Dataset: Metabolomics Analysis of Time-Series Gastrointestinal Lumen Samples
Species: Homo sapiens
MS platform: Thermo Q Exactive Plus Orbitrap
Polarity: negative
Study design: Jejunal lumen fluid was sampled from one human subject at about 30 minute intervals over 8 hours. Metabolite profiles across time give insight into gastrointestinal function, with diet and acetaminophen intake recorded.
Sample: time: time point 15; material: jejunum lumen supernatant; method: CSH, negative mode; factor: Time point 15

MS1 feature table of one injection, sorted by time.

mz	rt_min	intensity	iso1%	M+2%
585.490	1.69	1.4e5	-	-
299.222	1.69	1.3e5	-	-
397.202	1.69	1.2e5	-	-
254.960	1.70	2.4e5	-	-
212.020	1.71	7.9e5	-	-
633.362	1.72	2.7e5	39	-
212.050	1.72	2.1e5	-	-
393.283	1.72	1.2e5	-	-
397.258	1.72	3.7e5	-	-
279.232	1.72	2.8e5	-	-
314.926	1.72	2.8e5	-	-
135.034	1.73	2.4e5	-	-
434.860	1.74	1.1e5	-	-
137.026	1.75	4.1e5	-	-
116.927	1.75	1.5e5	-	-
331.266	1.76	8.7e5	21	-
261.133	1.76	2.5e5	-	-
650.363	1.76	2.1e5	-	-
405.240	1.76	1.4e5	-	-
236.970	1.76	1.2e5	-	-
297.152	1.76	1.0e5	-	-
469.264	1.77	1.7e5	-	-
237.870	1.77	1.2e5	-	-
554.344	1.77	6.1e5	20	-
212.096	1.77	2.1e5	-	-
494.323	1.77	1.8e5	-	-
461.277	1.77	1.4e5	-	-
477.342	1.77	1.4e5	-	-
269.247	1.77	1.3e5	-	-
453.298	1.77	1.3e5	-	-
297.996	1.77	1.0e5	-	-
139.005	1.78	3.6e5	-	-
544.315	1.78	1.4e5	-	-
197.047	1.78	1.2e5	-	-
382.295	1.79	5.8e5	31	-
358.250	1.79	4.8e5	26	34
322.273	1.79	1.6e5	-	-
313.216	1.80	3.5e5	17	-
403.210	1.80	2.9e5	-	-
370.242	1.80	1.7e5	-	-
466.291	1.80	1.7e5	-	-
477.196	1.80	9.3e5	35	18
339.208	1.80	4.2e5	-	-
635.505	1.80	2.6e5	53	-
607.471	1.80	2.5e5	-	-
488.282	1.80	1.9e5	-	-
629.453	1.80	1.8e5	-	-
341.205	1.80	1.6e5	-	-
325.213	1.80	1.5e5	-	-
361.190	1.81	4.3e5	16	29
447.217	1.81	2.3e5	-	-
467.237	1.81	1.6e5	-	-
371.219	1.82	2.6e5	-	-
387.214	1.82	1.4e5	-	-
201.024	1.82	1.3e5	-	-
202.986	1.82	1.4e5	-	-
396.929	1.82	1.4e5	-	-
462.297	1.82	1.2e5	-	-
139.022	1.82	1.2e5	-	-
551.342	1.83	2.1e5	-	-
325.183	1.83	1.7e5	-	-
212.051	1.83	1.6e5	-	-
220.019	1.83	1.5e5	-	-
415.305	1.83	1.2e5	-	-
175.952	1.83	1.1e5	-	-
336.963	1.84	1.1e5	-	-
223.019	1.85	1.1e5	-	-
363.229	1.85	4.5e5	21	39
373.258	1.85	1.8e5	-	-
261.133	1.85	1.6e5	-	-
527.298	1.85	1.3e5	-	-
287.910	1.85	9.5e4	-	-
215.003	1.86	3.3e5	-	-
292.890	1.86	2.8e5	-	-
233.923	1.86	1.9e5	-	-
209.933	1.86	1.2e5	-	-
517.336	1.86	1.1e5	-	-
418.912	1.86	1.0e5	-	-
577.357	1.87	5.6e5	41	-
288.908	1.87	2.4e5	-	-
116.971	1.87	1.8e5	-	-
336.908	1.87	1.0e5	-	-
358.945	1.87	1.0e5	-	-
364.888	1.87	9.2e4	-	-
553.313	1.88	6.0e5	29	25
137.026	1.88	3.6e5	-	-
212.926	1.88	2.4e5	-	-
211.226	1.88	1.9e5	-	-
276.942	1.88	1.2e5	-	-
135.034	1.88	2.0e5	-	-
311.167	1.88	1.7e5	-	-
156.996	1.89	1.6e5	-	-
363.214	1.90	2.9e5	-	-
377.271	1.90	3.6e5	-	-
325.237	1.92	9.0e5	-	-
464.282	1.92	7.6e5	-	-
455.193	1.92	5.8e5	-	-
443.237	1.93	9.0e5	-	-
293.175	1.93	8.2e5	-	-
657.438	1.93	6.8e5	-	-
417.266	1.93	3.9e5	-	-
139.868	1.93	3.1e5	-	-
345.240	1.93	2.8e5	-	-
337.190	1.95	8.7e5	-	-
343.244	1.95	3.2e5	-	-
363.229	1.97	5.1e5	-	-
212.058	1.97	5.4e5	-	-
365.226	1.97	1.3e5	-	-
137.026	1.98	3.7e5	-	-
205.158	1.99	2.8e5	-	-
144.973	1.99	1.6e5	-	-
461.289	2.00	5.0e5	25	-
437.244	2.00	2.9e5	-	-
411.250	2.00	1.5e5	-	-
582.375	2.00	1.2e5	-	-
327.289	2.00	1.1e5	-	-
210.930	2.01	5.0e5	-	-
577.357	2.01	4.2e5	32	-
202.944	2.01	2.0e5	-	-
124.967	2.01	1.5e5	-	-
286.911	2.02	5.5e5	-	-
553.313	2.02	3.4e5	38	-
116.927	2.02	1.6e5	-	-
335.076	2.02	1.3e5	-	-
213.135	2.02	1.3e5	-	-
240.869	2.02	1.0e5	-	-
370.867	2.02	9.8e4	-	-
116.971	2.02	2.2e5	-	-
353.086	2.02	1.6e5	-	-
118.968	2.02	9.9e4	-	-
212.050	2.03	1.8e5	-	-
287.910	2.03	1.1e5	-	-
256.956	2.03	9.3e4	-	-
288.908	2.04	2.1e5	-	-
393.294	2.04	9.9e4	-	-
415.305	2.04	9.9e4	-	-
142.977	2.05	2.8e5	-	-
232.978	2.05	4.2e5	-	-
325.273	2.05	2.7e5	19	-
212.926	2.05	2.5e5	-	-
276.942	2.05	1.2e5	-	-
358.944	2.06	1.2e5	-	-
393.283	2.06	1.0e5	-	-
375.273	2.06	9.6e4	-	-
374.893	2.07	2.0e5	-	-
156.996	2.07	2.0e5	-	-
336.908	2.07	1.2e5	-	-
215.081	2.07	1.1e5	-	-
212.127	2.08	8.5e5	-	-
314.926	2.08	3.3e5	-	-
202.986	2.08	2.1e5	-	-
246.980	2.08	1.4e5	-	-
213.018	2.08	1.1e5	-	-
441.196	2.08	2.1e5	-	-
211.226	2.08	2.0e5	-	-
396.929	2.08	1.7e5	-	-
414.886	2.08	1.5e5	-	-
336.963	2.08	1.1e5	-	-
621.508	2.09	5.7e5	55	-
396.274	2.09	2.5e5	-	-
299.005	2.09	2.0e5	-	-
363.219	2.10	6.0e5	22	81
178.944	2.10	1.4e5	-	-
419.277	2.10	1.3e5	-	-
367.211	2.10	1.3e5	-	-
431.237	2.10	1.2e5	-	-
301.216	2.10	6.9e5	29	-
223.019	2.10	1.4e5	-	-
141.018	2.10	1.0e5	-	-
127.000	2.12	3.2e5	-	-
148.111	2.12	1.2e5	-	-
415.242	2.12	1.1e5	-	-
137.026	2.13	3.7e5	-	-
310.901	2.13	3.0e5	-	-
116.933	2.13	1.2e5	-	-
116.024	2.13	1.1e5	-	-
286.911	2.14	4.8e5	-	-
292.890	2.14	2.7e5	-	-
212.096	2.14	2.2e5	-	-
209.933	2.14	1.6e5	-	-
212.048	2.14	1.5e5	-	-
445.220	2.14	1.1e5	-	-
370.867	2.14	1.0e5	-	-
353.087	2.15	1.9e5	-	-
434.860	2.15	1.1e5	-	-
254.960	2.15	2.7e5	-	-
469.264	2.15	2.5e5	-	-
288.908	2.15	2.3e5	-	-
202.944	2.15	2.1e5	-	-
292.945	2.15	2.0e5	-	-
124.967	2.15	1.6e5	-	-
213.133	2.15	1.3e5	-	-
200.948	2.15	1.0e5	-	-
173.956	2.16	4.6e5	-	-
215.003	2.16	2.9e5	-	-
155.945	2.16	2.9e5	-	-
136.935	2.16	9.3e4	-	-
262.020	2.17	1.9e5	-	-
327.289	2.18	8.0e5	28	-
142.019	2.18	2.5e5	-	-
